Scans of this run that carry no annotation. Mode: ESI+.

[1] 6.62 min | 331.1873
over 25%:
329.243 329.092 328.244 328.190 313.106 312.237 309.104 308.982 306.204 289.134 288.839 285.948 270.219 253.219 227.148 216.180 206.932 151.036 139.115 131.080 129.984 101.060

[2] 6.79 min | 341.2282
over 25%:
339.252 339.195 327.207 322.246 303.212 303.170 301.147 299.199 292.915 283.047 271.168 270.909 258.154 253.104 213.165 209.134 193.117 189.125 167.102 121.100 109.034 99.010

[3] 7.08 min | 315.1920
over 25%:
313.217 295.227 281.262 280.019 255.173 249.926 240.173 226.917 214.987 211.063 200.986 187.146 186.040 183.149 170.996 156.890 149.029 129.984 109.104

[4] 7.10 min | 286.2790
over 25%:
284.332 284.298
5 to 25%:
281.055 272.191 272.152 269.293 269.229 263.069 251.776 247.128 228.060 220.936 211.147 192.109 187.113 173.149 173.131 127.145 121.100 72.953

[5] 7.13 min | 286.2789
over 25%:
284.331
5 to 25%:
269.218 268.299 247.187 243.137 227.181 220.934 216.927 216.069 199.092 173.126 171.110 157.102 151.976 148.888 144.086 143.032 133.104 90.976

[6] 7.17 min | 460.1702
over 25%:
457.328 451.818 430.220 429.218 428.217 395.671 359.117 356.121 339.137 337.184 293.246 286.109 279.193 243.167 191.148 186.051 158.962 158.024 155.026 133.097 121.065 113.018

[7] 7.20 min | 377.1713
over 25%:
375.246 375.214 361.284 331.718 327.991 326.904 317.247 314.841 309.176 304.882 297.175 292.165 281.139 278.121 260.841 255.231 228.094 207.121 186.053 177.164 149.136 131.051

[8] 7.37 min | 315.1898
over 25%:
313.261 313.213 313.166 300.205 293.168 284.127 277.912 257.187 254.160 230.919 189.128 158.936 133.107 109.103 106.072

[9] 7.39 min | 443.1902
over 25%:
384.223 383.220 324.202 323.199
5 to 25%:
441.267 356.228 355.226 325.202 301.215 295.206

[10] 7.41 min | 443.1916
over 25%:
384.223 383.219 323.198
5 to 25%:
441.262 356.233 355.224 324.202 295.201
up to 5%:
385.223 301.216

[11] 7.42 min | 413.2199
over 25%:
413.216 411.332 393.335 392.309 372.172 364.130 353.242 347.190 338.247 323.763 304.301 296.893 285.211 283.165 211.113 123.118

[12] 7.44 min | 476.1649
over 25%:
474.352 279.195 171.023
5 to 25%:
473.351 473.302 431.211 430.213 363.948 345.079 341.185 280.194 236.198 206.194 205.044 195.011 173.017 143.084 143.022 135.044 126.059 125.020 107.050

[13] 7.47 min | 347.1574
over 25%:
345.151 304.261 247.892 245.229 191.841 176.148 173.131 93.070

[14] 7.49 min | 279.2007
over 25%:
277.124 261.224 243.213 209.153 187.145 179.142 165.128 151.151 137.131 123.118 121.102 109.104
5 to 25%:
254.052 244.214 237.186 223.168 211.174 167.107 135.116 125.098 96.101 93.078

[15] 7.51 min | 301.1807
over 25%:
299.351 299.218 299.142 299.114 296.017 269.043 245.115 227.103 223.155 207.142 185.140 180.148 177.114 173.126 164.152 163.108 159.082 139.141 123.115 121.098 120.101 107.090

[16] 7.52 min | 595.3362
over 25%:
335.189 317.180
5 to 25%:
337.192 336.195 318.182
up to 5%:
301.199

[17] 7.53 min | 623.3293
over 25%:
323.196
5 to 25%:
621.421 621.320 601.433 424.195 383.219 383.168 349.170 347.194 345.199 343.673 342.174 325.206 324.202 321.251 302.206 301.206 249.220 245.102 205.153 139.047 133.063

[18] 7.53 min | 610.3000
over 25%:
333.150 332.143
5 to 25%:
444.245 372.277 334.152 331.162 331.132 303.110 281.103 277.090 269.071 255.034 251.080 238.079 216.066 215.017 212.049 207.073 200.029 185.026 150.986 122.110

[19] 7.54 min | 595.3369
over 25%:
335.191 318.182 317.180
5 to 25%:
319.187 301.197
up to 5%:
337.202 175.156

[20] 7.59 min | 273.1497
over 25%:
230.222 229.216 212.214
5 to 25%:
271.120 270.324 259.997 255.236 248.256 248.229 231.225 231.095 211.207 209.054 193.051 187.171 180.010 171.064 159.089 131.103 118.095 112.999 111.080

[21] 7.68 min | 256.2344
over 25%:
250.941 249.122 218.925 212.231 208.076 205.198 204.822 200.871 195.127 185.056 178.169 163.092 152.986 145.108 143.082 129.087 111.118 109.100 102.093 93.068

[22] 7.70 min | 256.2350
over 25%:
248.817 239.147 238.249 236.936 213.915 196.978 191.087 181.856 135.116 128.106 124.123 117.093 102.087 75.100

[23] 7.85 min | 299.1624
over 25%:
297.182 297.092 290.143 283.182 258.180 257.245 253.272 239.236 238.219 237.222 222.116 199.172 199.112 171.139 164.154 163.153 159.039 158.134 158.104 133.086 125.096 110.105

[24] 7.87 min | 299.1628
over 25%:
284.180 278.137 275.270 261.165 259.034 238.234 237.221 225.158 221.242 220.214 219.213 216.142 215.020 212.149 177.171 167.104 159.121 150.132 149.131 139.115 137.125 136.124

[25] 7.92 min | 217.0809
over 25%:
215.128 215.090 205.073 191.060 185.975 184.945 182.103 181.087 176.970 173.113 168.034 120.951

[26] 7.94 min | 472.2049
over 25%:
470.388 453.316 449.240 433.193 374.267 371.155 359.855 344.695 336.932 331.228 305.135 243.077 225.080 223.113 215.145 210.113 207.098 200.028 199.095 162.879 145.074 140.982

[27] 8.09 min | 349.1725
over 25%:
288.238 287.252 261.050 251.215 240.164 155.101 111.044

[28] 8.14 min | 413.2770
over 25%:
411.317 411.164 410.216 373.279 352.285 351.229 351.151 349.208 329.171 306.245 279.174 273.142 273.030 261.130 239.289 216.930 201.116 184.985 147.082 137.129

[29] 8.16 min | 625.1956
over 25%:
623.371 578.222 565.242 553.287 539.253 538.256 521.260 493.277 493.250 492.253 478.270 467.235 466.227 465.231 451.208 433.194 421.240 407.222 357.165 334.944 311.168 216.918

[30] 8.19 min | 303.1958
over 25%:
301.213 301.131 293.103 283.145 281.180 280.863 262.109 233.114 221.986 175.112 165.060 161.137 111.975

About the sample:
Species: Cyanobacteria
Mass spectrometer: maXis
Preparation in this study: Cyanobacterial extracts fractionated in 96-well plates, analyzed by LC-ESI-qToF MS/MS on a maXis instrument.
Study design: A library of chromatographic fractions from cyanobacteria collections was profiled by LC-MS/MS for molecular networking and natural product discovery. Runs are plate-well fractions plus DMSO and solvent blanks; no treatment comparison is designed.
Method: LC-ESI-qToF MS/MS, maXis
Project: Cyanobacteria
